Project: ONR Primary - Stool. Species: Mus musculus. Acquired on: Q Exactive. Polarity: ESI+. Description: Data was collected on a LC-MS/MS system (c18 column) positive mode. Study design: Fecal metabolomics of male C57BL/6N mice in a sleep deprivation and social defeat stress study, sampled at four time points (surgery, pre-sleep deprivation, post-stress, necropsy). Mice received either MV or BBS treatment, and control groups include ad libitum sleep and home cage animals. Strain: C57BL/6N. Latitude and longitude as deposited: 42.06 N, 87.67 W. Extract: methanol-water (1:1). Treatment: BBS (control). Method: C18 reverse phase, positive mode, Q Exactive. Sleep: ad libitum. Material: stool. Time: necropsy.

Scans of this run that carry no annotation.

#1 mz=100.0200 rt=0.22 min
58.9537	2
58.9981	71
59.9408	3
59.9989	4
77.0084	53
78.0092	3
82.0138	100
83.0144	5
95.0188	10

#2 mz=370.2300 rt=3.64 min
54.0300	2
64.9071	2
81.0699	3
82.8767	2
84.0810	3
86.0964	5
108.0115	3
120.0800	2
157.1007	3
183.0068	2
351.2147	3
353.2441	3
370.2296	100

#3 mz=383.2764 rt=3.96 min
70.0654	5
83.9148	3
84.0807	6
95.0857	4
107.0854	4
110.0717	4
159.1178	3
383.2804	100

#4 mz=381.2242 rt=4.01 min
72.0811	9
84.0809	8
95.0855	6
110.0724	5
120.0809	8
140.9063	4
143.0188	5
147.0449	6
153.0687	5
228.0488	6
246.1038	5
298.8313	6
312.9655	6
319.1893	7
332.7756	6
363.1781	8
381.2251	100

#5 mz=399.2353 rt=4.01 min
86.0963	7
91.9096	5
93.0699	5
102.9401	4
194.1091	5
215.1394	6
337.2701	8
399.2335	100

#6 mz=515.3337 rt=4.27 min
84.0807	89
290.7776	93
490.9236	100

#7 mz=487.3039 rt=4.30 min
70.0651	7
86.0966	13
93.0700	8
95.0856	10
105.0701	6
107.0854	14
109.1015	7
119.0856	9
133.1009	8
151.0092	6
157.1019	7
159.1165	7
187.1484	7
191.2149	6
215.1429	10
219.1393	8
372.8901	6
487.3042	100

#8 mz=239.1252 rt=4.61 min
53.9654	6
56.9652	12
71.0858	6
79.0544	6
95.0495	7
95.0858	9
105.0697	8
173.0443	9
177.1274	8
179.1422	7
197.1313	7
203.1440	7
224.1250	16
239.1251	100

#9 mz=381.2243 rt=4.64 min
67.0547	4
69.0700	3
71.0493	5
81.0701	9
84.0810	4
95.0853	5
121.1014	4
145.1015	7
159.1166	4
379.0037	4
381.2251	100

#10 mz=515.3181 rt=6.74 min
107.9672	12
235.2126	3
272.9522	3
515.3176	100

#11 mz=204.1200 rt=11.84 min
71.9404	2
72.9373	8
90.9477	3
112.9667	15
113.9636	100
122.0711	6
130.9772	5
131.9741	40
146.0711	1
153.9934	1
154.9898	8
162.1022	2
163.0974	4
187.0978	2

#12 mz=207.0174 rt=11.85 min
74.9375	1
84.9457	1
102.9562	1
115.9640	100
116.9722	5
124.0867	1
133.9745	30
134.9715	1
138.9801	1
142.9747	2
148.0867	2
156.9907	5
165.1135	3
165.9909	7
166.0973	2
184.0014	10
190.0972	2

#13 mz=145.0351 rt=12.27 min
60.9869	1
62.9295	6
78.9973	3
84.9598	19
97.0076	9
102.9702	3
103.9556	2
104.0088	2
118.9676	1
120.0236	1
120.9648	1
121.9661	31
122.0192	100
126.9555	1
145.0353	3
